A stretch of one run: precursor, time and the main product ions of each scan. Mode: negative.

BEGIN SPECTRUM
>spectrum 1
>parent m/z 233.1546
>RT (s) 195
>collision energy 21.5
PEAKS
99.8542 [1], 171.9465 [1], 188.9422 [1], 233.1544 [100]
END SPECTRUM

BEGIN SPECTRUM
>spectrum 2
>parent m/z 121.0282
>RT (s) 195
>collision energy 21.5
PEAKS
69.9220 [17], 69.9263 [7], 94.0285 [3], 100.9247 [3], 102.0851 [2]
121.0283 [100]
END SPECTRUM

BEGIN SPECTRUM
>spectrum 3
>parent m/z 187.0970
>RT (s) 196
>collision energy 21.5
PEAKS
59.0122 [3], 113.9250 [8], 115.9195 [6], 125.0960 [50], 142.8973 [5]
143.1062 [4], 143.8975 [6], 158.8919 [8], 159.8930 [10], 187.0970 [100]
END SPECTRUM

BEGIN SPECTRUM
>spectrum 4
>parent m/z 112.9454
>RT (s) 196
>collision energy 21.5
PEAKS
68.9943 [100]
END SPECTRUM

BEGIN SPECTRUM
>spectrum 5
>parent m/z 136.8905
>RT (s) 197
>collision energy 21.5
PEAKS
93.0331 [17], 120.8522 [1], 136.8906 [100]
END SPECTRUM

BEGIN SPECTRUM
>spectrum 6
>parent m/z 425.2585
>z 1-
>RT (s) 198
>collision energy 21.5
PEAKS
70.0491 [10], 70.0535 [5], 71.9382 [2], 87.0185 [2], 111.0767 [2]
219.0560 [2], 221.9503 [2], 422.7660 [2], 425.2583 [100]
END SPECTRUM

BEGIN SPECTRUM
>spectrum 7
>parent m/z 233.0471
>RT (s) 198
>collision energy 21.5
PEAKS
71.0482 [21], 71.0530 [16], 71.0562 [13], 71.0597 [6], 233.0466 [100]
END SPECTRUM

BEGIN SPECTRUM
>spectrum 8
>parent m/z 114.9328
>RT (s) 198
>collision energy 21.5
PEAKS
68.9943 [7], 97.9299 [10], 99.9244 [99], 114.9328 [100]
END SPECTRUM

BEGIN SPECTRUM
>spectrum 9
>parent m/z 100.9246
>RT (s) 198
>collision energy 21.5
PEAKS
99.9244 [30], 100.8991 [1], 100.9247 [25], 100.9322 [100], 100.9619 [1]
END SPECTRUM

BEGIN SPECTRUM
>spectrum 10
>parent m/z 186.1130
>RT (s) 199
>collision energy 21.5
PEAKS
68.8864 [100], 69.0336 [4], 99.9244 [5], 125.0959 [39], 142.0947 [4]
142.8974 [7], 158.8922 [8], 186.1129 [74]
END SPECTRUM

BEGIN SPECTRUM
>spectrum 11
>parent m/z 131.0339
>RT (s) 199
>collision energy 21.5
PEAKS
85.0647 [5], 87.0437 [12], 98.9378 [9], 99.9244 [35], 113.9250 [100]
131.0338 [8]
END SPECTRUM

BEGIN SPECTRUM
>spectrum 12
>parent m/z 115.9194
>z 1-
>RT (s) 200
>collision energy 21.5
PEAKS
99.9244 [11], 115.9194 [100]
END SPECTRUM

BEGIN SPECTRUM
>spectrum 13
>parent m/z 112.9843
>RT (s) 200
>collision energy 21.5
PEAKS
68.9943 [100], 112.9843 [10]
END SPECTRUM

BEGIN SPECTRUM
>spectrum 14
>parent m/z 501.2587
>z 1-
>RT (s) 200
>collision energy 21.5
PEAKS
163.0326 [100], 501.2583 [8]
END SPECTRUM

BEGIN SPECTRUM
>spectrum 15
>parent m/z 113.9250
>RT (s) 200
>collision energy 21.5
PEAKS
68.9943 [15], 69.9976 [15], 71.0744 [3], 97.9299 [12], 113.9250 [100]
END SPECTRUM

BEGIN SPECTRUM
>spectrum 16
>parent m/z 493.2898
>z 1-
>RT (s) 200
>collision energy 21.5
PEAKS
163.0326 [100], 493.2901 [9]
END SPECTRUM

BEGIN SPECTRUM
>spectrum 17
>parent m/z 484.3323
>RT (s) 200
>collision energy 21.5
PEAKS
196.0370 [13], 287.2865 [100], 287.3188 [4], 288.2928 [25], 484.3320 [84]
END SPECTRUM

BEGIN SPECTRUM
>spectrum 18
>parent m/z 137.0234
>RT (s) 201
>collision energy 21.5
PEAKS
93.0331 [100], 109.0279 [10], 137.0234 [96]
END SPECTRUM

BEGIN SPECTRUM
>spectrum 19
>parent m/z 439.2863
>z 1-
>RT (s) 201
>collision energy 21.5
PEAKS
69.9762 [2], 83.0655 [2], 283.9379 [2], 412.9264 [2], 439.2857 [100]
END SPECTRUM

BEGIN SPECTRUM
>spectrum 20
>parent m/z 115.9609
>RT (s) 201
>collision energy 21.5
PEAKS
99.9244 [100]
END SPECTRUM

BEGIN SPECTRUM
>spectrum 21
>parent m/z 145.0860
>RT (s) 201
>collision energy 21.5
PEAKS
99.9245 [7], 100.9322 [75], 101.9323 [9], 115.9194 [100], 116.9194 [10]
116.9273 [4]
END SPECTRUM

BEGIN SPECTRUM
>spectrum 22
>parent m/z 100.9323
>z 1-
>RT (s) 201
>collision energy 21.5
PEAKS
99.9244 [25], 100.8996 [1], 100.9247 [21], 100.9322 [100], 100.9679 [1]
END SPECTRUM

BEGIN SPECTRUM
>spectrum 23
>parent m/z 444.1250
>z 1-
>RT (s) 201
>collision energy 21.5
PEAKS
99.9245 [63], 100.9323 [18], 115.9194 [36], 144.9223 [37], 399.1272 [100]
END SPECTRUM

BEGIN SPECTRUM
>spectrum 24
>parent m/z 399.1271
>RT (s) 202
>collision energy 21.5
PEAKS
100.9326 [1], 115.9195 [2], 139.0485 [1], 281.7877 [1], 381.1174 [2]
392.8147 [1], 399.1272 [100]
END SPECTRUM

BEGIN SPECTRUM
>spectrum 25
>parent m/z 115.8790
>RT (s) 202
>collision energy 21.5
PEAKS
69.0158 [39], 99.9244 [100], 115.8802 [5]
END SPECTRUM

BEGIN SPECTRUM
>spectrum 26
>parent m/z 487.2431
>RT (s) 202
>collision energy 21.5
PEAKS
77.9488 [1], 158.9876 [2], 196.0382 [2], 222.9394 [2], 288.2932 [12]
289.2965 [14], 290.2992 [24], 391.7597 [1], 446.3876 [2], 487.2422 [100]
END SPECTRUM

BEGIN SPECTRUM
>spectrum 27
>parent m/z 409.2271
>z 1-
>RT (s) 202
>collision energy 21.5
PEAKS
50.0337 [2], 68.8969 [29], 68.9011 [31], 152.9849 [9], 255.2337 [21]
266.0886 [3], 316.3129 [3], 352.6545 [3], 409.2267 [100]
END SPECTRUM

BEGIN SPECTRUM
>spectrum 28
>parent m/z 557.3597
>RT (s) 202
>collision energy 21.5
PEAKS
61.9301 [5], 99.9243 [5], 163.0329 [29], 199.8498 [5], 200.8587 [6]
219.0594 [8], 288.2928 [70], 399.1274 [5], 511.3160 [7], 557.3574 [100]
END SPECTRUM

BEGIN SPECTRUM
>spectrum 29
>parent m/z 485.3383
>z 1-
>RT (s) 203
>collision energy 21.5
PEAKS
53.9276 [5], 196.0374 [9], 288.2928 [100], 485.3383 [90]
END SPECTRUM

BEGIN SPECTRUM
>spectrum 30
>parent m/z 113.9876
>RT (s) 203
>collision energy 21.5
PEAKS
68.9943 [100], 69.9976 [92], 97.9299 [69], 113.9878 [16]
END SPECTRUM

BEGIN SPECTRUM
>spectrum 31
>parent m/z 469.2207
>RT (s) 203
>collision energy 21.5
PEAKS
68.9942 [10], 71.0237 [13], 112.9843 [75], 162.0255 [4], 163.0327 [100]
END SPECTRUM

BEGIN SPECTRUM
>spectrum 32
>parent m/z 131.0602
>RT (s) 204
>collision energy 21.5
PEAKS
85.0644 [7], 87.0436 [12], 98.9378 [7], 99.9245 [34], 113.9250 [100]
131.0605 [73]
END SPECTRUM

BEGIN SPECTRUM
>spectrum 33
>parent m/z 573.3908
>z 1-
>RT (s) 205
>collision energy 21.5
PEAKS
57.0423 [6], 288.2928 [31], 513.3694 [100]
END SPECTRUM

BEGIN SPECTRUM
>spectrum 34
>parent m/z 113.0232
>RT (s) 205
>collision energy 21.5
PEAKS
68.9943 [100]
END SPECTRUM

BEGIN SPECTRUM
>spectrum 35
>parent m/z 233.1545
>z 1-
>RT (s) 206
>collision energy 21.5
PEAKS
69.0512 [7], 69.0554 [4], 188.9414 [1], 206.0190 [1], 233.1544 [100]
END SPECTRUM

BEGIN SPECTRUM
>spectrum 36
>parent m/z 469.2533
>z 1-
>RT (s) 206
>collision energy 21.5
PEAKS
112.9842 [8], 162.0256 [2], 163.0325 [41], 469.2478 [100]
END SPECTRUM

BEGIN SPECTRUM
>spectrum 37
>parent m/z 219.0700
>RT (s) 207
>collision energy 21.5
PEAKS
219.1307 [1], 219.1395 [1], 219.1750 [100], 219.2104 [1], 219.2194 [1]
END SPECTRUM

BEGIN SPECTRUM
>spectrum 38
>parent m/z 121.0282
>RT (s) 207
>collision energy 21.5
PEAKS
52.9925 [2], 53.0127 [2], 69.9226 [22], 100.9244 [2], 121.0282 [100]
END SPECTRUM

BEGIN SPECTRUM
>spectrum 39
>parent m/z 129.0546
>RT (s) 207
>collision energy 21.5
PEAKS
52.0792 [12], 71.0470 [31], 71.0518 [39], 71.0550 [22], 84.9373 [14]
84.9835 [34], 85.0280 [36], 99.9244 [100], 117.0351 [14], 129.0548 [21]
END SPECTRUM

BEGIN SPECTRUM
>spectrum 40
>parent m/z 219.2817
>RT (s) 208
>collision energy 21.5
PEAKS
70.0284 [100]
END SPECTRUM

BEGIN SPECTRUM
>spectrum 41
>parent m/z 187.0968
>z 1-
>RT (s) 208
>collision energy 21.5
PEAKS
69.8782 [18], 99.9246 [4], 113.9247 [5], 115.9196 [5], 125.0959 [40]
142.8969 [5], 143.8980 [4], 158.8922 [7], 159.8928 [8], 187.0969 [100]
END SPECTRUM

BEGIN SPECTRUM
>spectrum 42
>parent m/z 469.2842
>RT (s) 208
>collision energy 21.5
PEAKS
112.9842 [13], 162.0256 [5], 163.0325 [100]
END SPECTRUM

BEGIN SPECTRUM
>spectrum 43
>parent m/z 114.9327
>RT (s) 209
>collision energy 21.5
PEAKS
68.9941 [7], 71.0483 [4], 97.9299 [10], 99.9244 [88], 114.9327 [100]
END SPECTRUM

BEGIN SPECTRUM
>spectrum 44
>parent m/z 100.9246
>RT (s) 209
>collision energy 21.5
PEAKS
70.9400 [4], 70.9441 [2], 100.9247 [100]
END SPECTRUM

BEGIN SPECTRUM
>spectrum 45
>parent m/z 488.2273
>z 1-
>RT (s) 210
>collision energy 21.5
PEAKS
150.0009 [100], 165.9781 [6], 390.1201 [11]
END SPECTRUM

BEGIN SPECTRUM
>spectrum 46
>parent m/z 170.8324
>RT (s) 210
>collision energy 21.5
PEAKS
58.0557 [2], 65.8878 [2], 71.0464 [3], 71.0513 [7], 71.0546 [3]
127.0753 [18], 127.1116 [3], 134.8931 [3], 136.8904 [4], 170.8324 [100]
END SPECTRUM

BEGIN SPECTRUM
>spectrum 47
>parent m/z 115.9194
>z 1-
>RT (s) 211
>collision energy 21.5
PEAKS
99.9244 [11], 115.9194 [100]
END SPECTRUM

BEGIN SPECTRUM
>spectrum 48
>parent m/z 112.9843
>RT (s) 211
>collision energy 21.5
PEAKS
68.9943 [100], 112.9843 [10]
END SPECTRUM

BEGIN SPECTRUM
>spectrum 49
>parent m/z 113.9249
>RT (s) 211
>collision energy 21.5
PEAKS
68.9943 [17], 69.9976 [15], 71.0721 [2], 97.9298 [11], 113.9249 [100]
END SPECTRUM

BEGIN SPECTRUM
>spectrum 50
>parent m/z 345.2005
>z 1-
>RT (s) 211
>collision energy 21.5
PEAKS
68.9478 [22], 147.0553 [5], 162.0247 [6], 163.0326 [43], 210.8661 [2]
283.2169 [2], 317.2057 [27], 345.2009 [100]
END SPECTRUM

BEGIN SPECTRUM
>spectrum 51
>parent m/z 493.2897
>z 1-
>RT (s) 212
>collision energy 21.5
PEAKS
68.9889 [18], 163.0325 [100], 493.2886 [9]
END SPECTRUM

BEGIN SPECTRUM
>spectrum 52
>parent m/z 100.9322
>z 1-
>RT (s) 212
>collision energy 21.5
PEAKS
99.9244 [25], 100.9027 [1], 100.9246 [26], 100.9322 [100], 100.9649 [1]
END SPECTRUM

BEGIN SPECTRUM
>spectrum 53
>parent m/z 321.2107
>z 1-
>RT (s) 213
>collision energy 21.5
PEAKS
96.9595 [1], 162.8381 [1], 321.2107 [100]
END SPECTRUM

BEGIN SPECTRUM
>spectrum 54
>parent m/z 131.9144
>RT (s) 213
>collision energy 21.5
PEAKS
99.9244 [9], 100.9321 [7], 115.9194 [100]
END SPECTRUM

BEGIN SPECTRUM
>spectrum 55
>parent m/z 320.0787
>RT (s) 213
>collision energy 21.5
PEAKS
69.0196 [19], 134.0058 [13], 160.8411 [20], 179.9939 [41], 222.0049 [100]
225.7981 [14], 243.8091 [6], 275.7878 [8], 278.0681 [64], 320.0786 [78]
END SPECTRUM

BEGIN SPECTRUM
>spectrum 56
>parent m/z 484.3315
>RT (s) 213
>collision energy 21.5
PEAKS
196.0371 [11], 287.2864 [100], 288.2918 [15], 484.3329 [74]
END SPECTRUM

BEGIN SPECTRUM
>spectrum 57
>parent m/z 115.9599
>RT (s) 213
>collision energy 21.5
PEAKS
99.9244 [100], 115.9624 [5]
END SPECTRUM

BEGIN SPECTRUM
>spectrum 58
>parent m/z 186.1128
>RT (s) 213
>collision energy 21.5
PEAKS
53.0127 [4], 97.9135 [4], 99.9240 [6], 125.0960 [58], 127.8881 [6]
139.8885 [8], 140.8855 [5], 141.9043 [11], 158.8922 [10], 186.1127 [100]
END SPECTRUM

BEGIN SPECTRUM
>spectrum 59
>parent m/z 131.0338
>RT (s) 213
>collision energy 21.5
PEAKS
85.0645 [16], 87.0437 [26], 98.9378 [5], 99.9244 [42], 113.9249 [100]
131.0342 [15]
END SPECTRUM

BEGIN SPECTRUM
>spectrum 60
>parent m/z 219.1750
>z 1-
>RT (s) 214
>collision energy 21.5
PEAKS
69.0192 [3], 219.1750 [100]
END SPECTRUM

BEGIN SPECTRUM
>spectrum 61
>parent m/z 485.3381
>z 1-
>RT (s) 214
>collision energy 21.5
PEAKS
53.9276 [6], 196.0375 [9], 288.2927 [100], 485.3381 [100]
END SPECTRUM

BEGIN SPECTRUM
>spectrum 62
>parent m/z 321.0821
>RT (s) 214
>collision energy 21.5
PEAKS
96.9594 [12], 162.8379 [18], 179.9938 [20], 180.9973 [24], 222.0049 [48]
223.0080 [82], 227.7953 [10], 278.0671 [12], 279.0711 [82], 321.0830 [100]
END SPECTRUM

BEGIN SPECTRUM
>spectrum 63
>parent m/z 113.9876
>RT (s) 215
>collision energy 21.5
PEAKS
68.9942 [100], 69.9976 [98], 97.9299 [80], 113.9876 [19]
END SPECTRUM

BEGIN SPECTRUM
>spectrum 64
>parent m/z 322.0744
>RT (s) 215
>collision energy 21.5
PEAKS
136.0016 [8], 162.8382 [53], 173.8687 [11], 181.9894 [38], 223.0078 [9]
224.0004 [100], 225.7982 [13], 227.7956 [26], 280.0635 [61], 322.0753 [72]
END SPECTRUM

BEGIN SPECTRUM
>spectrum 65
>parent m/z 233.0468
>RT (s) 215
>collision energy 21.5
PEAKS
232.8251 [1], 233.0469 [10], 233.1544 [100], 233.2025 [1]
END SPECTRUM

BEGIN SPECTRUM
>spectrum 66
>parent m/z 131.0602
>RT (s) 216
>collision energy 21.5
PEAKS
85.0643 [6], 87.0437 [16], 98.9376 [2], 99.9244 [12], 113.0233 [2]
113.9249 [30], 131.0603 [100]
END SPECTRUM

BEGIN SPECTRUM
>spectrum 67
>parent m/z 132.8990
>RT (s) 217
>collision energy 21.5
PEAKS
100.9322 [8], 115.9194 [100], 132.8994 [6]
END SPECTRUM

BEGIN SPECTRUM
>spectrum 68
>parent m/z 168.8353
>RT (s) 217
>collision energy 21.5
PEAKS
71.0465 [5], 71.0514 [9], 71.0547 [6], 71.0579 [4], 97.0648 [5]
107.9726 [4], 125.0598 [8], 125.0959 [63], 134.8934 [13], 168.8353 [100]
END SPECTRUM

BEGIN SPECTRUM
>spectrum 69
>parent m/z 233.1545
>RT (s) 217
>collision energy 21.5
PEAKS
71.0706 [1], 71.0748 [1], 233.1544 [100]
END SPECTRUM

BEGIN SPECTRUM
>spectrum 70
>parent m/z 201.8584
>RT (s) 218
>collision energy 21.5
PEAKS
69.0592 [15], 87.0073 [2], 99.9243 [5], 100.9243 [4], 139.1119 [2]
159.8930 [3], 164.8351 [2], 183.1022 [3], 183.8557 [1], 201.8593 [100]
END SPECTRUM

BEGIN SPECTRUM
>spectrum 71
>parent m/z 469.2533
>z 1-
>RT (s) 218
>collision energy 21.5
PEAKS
57.9415 [10], 163.0325 [100], 191.9289 [10], 240.2106 [10], 246.0123 [9]
254.1749 [9], 275.7872 [11], 320.0784 [20], 379.0112 [28], 423.3807 [10]
END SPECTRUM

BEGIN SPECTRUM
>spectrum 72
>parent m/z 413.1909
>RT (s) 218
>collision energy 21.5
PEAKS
68.9816 [67], 68.9858 [14], 130.0522 [10], 146.0477 [7], 163.0323 [7]
194.0149 [100], 377.2823 [4], 413.1914 [7]
END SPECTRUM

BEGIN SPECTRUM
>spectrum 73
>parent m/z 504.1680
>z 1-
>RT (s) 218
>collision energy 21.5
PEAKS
56.0198 [6], 71.0480 [5], 71.0529 [4], 71.0561 [3], 72.0345 [2]
115.8430 [2], 158.8168 [1], 177.0908 [3], 307.2650 [5], 504.1677 [100]
END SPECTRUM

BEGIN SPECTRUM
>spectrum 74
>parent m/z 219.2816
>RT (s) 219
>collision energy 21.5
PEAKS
219.1309 [1], 219.1398 [1], 219.1750 [100], 219.2195 [1]
END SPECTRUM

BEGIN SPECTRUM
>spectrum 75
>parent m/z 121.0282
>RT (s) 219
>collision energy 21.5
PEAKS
100.9247 [2], 103.0126 [2], 121.0282 [100]
END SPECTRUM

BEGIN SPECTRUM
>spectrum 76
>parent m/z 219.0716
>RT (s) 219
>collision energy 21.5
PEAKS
219.1306 [1], 219.1750 [100], 219.2103 [1], 219.2190 [1]
END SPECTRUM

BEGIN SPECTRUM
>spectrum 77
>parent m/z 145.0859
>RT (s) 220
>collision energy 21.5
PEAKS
70.0299 [5], 99.9243 [8], 100.9322 [82], 101.9322 [8], 115.9194 [100]
116.9195 [9], 116.9273 [5]
END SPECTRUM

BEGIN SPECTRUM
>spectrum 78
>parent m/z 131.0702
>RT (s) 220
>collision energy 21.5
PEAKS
85.0645 [6], 87.0436 [33], 98.9377 [6], 99.9243 [37], 113.9249 [100]
END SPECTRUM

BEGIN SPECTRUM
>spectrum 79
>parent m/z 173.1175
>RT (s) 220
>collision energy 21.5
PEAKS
59.0123 [10], 71.0508 [13], 85.9450 [11], 99.9244 [81], 100.9322 [30]
111.0802 [86], 115.9194 [80], 116.9272 [100], 129.8779 [23], 173.1174 [52]
END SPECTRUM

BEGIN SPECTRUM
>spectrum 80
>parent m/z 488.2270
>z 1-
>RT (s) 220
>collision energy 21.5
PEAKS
150.0008 [100], 165.9783 [6], 390.1203 [9]
END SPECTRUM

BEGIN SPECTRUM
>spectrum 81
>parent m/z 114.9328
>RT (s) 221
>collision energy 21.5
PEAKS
68.9942 [7], 97.9299 [9], 99.9244 [92], 114.9328 [100]
END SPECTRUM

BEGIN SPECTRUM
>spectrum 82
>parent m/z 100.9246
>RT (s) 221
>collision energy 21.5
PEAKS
70.9393 [3], 100.9246 [100]
END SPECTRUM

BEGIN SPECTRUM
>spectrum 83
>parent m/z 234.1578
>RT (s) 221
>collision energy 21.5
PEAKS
68.0755 [2], 69.9199 [3], 69.9240 [14], 81.0532 [2], 122.8423 [2]
134.8938 [3], 177.8851 [2], 199.8507 [7], 234.1579 [100]
END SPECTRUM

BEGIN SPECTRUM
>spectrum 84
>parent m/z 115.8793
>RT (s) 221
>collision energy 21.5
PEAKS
99.9244 [100], 115.8817 [5]
END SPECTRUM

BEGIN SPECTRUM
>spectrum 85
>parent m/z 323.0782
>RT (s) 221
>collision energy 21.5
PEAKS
71.0479 [16], 162.8383 [13], 164.8354 [12], 173.8678 [27], 174.9554 [13]
224.0008 [12], 225.0041 [16], 281.0681 [16], 305.2125 [100], 323.0778 [20]
END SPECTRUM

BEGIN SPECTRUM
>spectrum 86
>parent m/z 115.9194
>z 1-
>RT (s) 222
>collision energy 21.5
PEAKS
99.9244 [11], 100.9247 [1], 115.9194 [100]
END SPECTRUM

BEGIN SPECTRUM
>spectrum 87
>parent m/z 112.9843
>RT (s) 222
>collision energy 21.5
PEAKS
68.9943 [100], 112.9843 [10]
END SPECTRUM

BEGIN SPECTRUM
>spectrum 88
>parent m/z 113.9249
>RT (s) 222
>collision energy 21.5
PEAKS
68.9942 [15], 69.9976 [14], 71.0737 [3], 97.9299 [13], 113.9249 [100]
END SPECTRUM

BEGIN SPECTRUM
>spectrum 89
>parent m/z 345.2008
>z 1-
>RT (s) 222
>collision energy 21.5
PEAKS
147.0552 [5], 162.0246 [6], 163.0326 [45], 317.2057 [28], 345.2008 [100]
END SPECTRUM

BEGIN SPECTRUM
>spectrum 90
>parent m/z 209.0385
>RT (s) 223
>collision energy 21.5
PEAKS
112.9851 [7], 127.8690 [14], 164.8945 [20], 165.8429 [16], 176.8580 [19]
177.8594 [13], 178.0199 [8], 179.0278 [100], 183.1288 [7], 209.0387 [83]
END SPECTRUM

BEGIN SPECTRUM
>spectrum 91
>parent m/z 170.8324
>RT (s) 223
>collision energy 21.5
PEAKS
71.0459 [6], 71.0508 [8], 71.0541 [3], 127.0751 [25], 127.1117 [4]
135.8936 [3], 170.8324 [100]
END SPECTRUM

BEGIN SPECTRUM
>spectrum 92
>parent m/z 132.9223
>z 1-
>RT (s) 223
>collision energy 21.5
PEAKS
100.9322 [9], 115.9194 [100], 132.9223 [19]
END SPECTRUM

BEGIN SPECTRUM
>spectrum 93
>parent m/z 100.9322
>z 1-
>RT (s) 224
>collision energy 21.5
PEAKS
99.9244 [28], 100.9012 [1], 100.9246 [27], 100.9322 [100], 100.9667 [1]
END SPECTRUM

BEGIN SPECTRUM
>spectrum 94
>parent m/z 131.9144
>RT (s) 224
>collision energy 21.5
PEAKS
99.9244 [10], 100.9322 [6], 115.9194 [100]
END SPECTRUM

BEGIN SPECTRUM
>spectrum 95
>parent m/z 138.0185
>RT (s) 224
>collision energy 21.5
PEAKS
69.0004 [31], 69.0047 [18], 93.0896 [2], 99.9243 [6], 108.0204 [10]
138.0185 [100]
END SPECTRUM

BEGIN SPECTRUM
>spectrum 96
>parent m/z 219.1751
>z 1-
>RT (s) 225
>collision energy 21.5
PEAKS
219.1308 [1], 219.1399 [1], 219.1751 [100], 219.2191 [1]
END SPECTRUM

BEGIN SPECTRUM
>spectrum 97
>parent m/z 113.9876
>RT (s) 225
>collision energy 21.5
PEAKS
68.9943 [100], 69.9976 [75], 97.9299 [75], 113.9875 [15]
END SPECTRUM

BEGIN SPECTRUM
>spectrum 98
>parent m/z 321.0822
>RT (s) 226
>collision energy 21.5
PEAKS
160.8410 [23], 162.8383 [51], 179.9936 [27], 180.9972 [24], 222.0049 [49]
223.0074 [79], 225.7984 [18], 227.7952 [23], 279.0709 [74], 321.0813 [100]
END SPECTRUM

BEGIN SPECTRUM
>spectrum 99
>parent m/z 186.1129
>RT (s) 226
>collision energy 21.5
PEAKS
71.0221 [12], 99.9246 [4], 125.0960 [58], 139.8886 [3], 141.9046 [3]
142.0949 [3], 142.8971 [3], 158.8920 [6], 169.0877 [3], 186.1127 [100]
END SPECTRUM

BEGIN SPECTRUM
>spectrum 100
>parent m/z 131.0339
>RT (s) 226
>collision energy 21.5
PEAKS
70.0989 [22], 85.0645 [6], 87.0437 [28], 98.9376 [9], 99.9243 [41]
113.9249 [100], 131.0342 [9]
END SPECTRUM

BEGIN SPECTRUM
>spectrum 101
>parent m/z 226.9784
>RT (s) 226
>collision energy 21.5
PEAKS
61.9714 [7], 76.0733 [8], 99.9244 [16], 112.9842 [100], 156.1462 [7]
183.1383 [9], 190.8657 [7], 209.1181 [11]
END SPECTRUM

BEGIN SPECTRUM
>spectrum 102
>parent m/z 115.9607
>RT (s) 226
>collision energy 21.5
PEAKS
99.9244 [100], 115.9617 [5]
END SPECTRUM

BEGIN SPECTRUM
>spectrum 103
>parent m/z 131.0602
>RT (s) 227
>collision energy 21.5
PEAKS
85.0645 [5], 87.0437 [13], 98.9378 [4], 99.9244 [30], 113.9249 [67]
131.0604 [100]
END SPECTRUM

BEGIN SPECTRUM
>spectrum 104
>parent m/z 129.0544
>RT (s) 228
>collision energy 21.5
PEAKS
71.0443 [19], 71.0493 [65], 71.0530 [26], 71.0562 [19], 78.0727 [16]
84.9371 [35], 84.9837 [36], 85.0279 [43], 99.9244 [100], 129.0545 [35]
END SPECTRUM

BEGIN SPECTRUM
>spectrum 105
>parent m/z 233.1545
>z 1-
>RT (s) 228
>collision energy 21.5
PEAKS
71.0720 [2], 188.9425 [1], 233.1544 [100]
END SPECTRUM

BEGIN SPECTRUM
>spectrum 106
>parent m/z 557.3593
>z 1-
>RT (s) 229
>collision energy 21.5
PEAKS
61.9300 [5], 268.0609 [4], 288.2926 [65], 511.3173 [8], 557.3576 [100]
END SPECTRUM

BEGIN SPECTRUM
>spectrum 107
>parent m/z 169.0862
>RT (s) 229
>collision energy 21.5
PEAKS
71.0487 [8], 125.0598 [8], 125.0959 [100], 134.8934 [26], 169.0861 [36]
END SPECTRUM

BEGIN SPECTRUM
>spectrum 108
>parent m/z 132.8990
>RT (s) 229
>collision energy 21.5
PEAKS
100.9322 [9], 115.9194 [100]
END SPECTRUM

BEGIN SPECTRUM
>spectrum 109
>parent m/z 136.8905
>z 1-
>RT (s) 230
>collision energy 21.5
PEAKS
53.0177 [1], 93.0331 [8], 99.9244 [1], 136.8906 [100]
END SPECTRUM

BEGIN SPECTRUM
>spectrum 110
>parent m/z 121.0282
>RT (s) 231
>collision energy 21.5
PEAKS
94.0283 [3], 121.0283 [100]
END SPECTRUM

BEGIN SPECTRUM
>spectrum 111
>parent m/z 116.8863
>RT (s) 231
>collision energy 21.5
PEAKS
99.9244 [100], 100.9245 [18], 116.8864 [7]
END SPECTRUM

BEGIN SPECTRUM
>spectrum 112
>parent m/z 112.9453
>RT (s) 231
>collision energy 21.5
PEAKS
68.9943 [100]
END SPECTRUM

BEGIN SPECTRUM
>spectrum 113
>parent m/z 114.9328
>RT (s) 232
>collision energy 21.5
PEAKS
68.9942 [5], 71.0450 [5], 97.9300 [10], 99.9244 [90], 114.9328 [100]
END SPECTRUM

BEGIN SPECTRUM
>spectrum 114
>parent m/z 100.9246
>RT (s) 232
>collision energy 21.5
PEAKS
99.9244 [30], 100.8956 [1], 100.9026 [1], 100.9246 [27], 100.9322 [100]
100.9655 [1]
END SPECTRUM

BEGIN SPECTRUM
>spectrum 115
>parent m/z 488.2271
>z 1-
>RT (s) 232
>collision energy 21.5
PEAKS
70.0271 [8], 150.0009 [100], 165.9783 [4]
END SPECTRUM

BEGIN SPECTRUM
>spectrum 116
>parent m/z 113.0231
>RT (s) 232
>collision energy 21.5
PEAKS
68.9943 [100]
END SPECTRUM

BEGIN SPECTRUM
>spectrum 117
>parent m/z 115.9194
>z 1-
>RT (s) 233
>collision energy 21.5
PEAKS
99.9243 [11], 115.9194 [100]
END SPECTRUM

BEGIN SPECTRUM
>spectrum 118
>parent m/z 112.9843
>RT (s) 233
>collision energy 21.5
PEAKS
68.9943 [100], 112.9843 [10]
END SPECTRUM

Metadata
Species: Solanum lycopersicum
Mass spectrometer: Thermo Q Exactive Plus Orbitrap
Method: C30 reversed phase, negative mode
Strain: Moneymaker
Treatment: control (no waterlogging)
Material: roots
Extract: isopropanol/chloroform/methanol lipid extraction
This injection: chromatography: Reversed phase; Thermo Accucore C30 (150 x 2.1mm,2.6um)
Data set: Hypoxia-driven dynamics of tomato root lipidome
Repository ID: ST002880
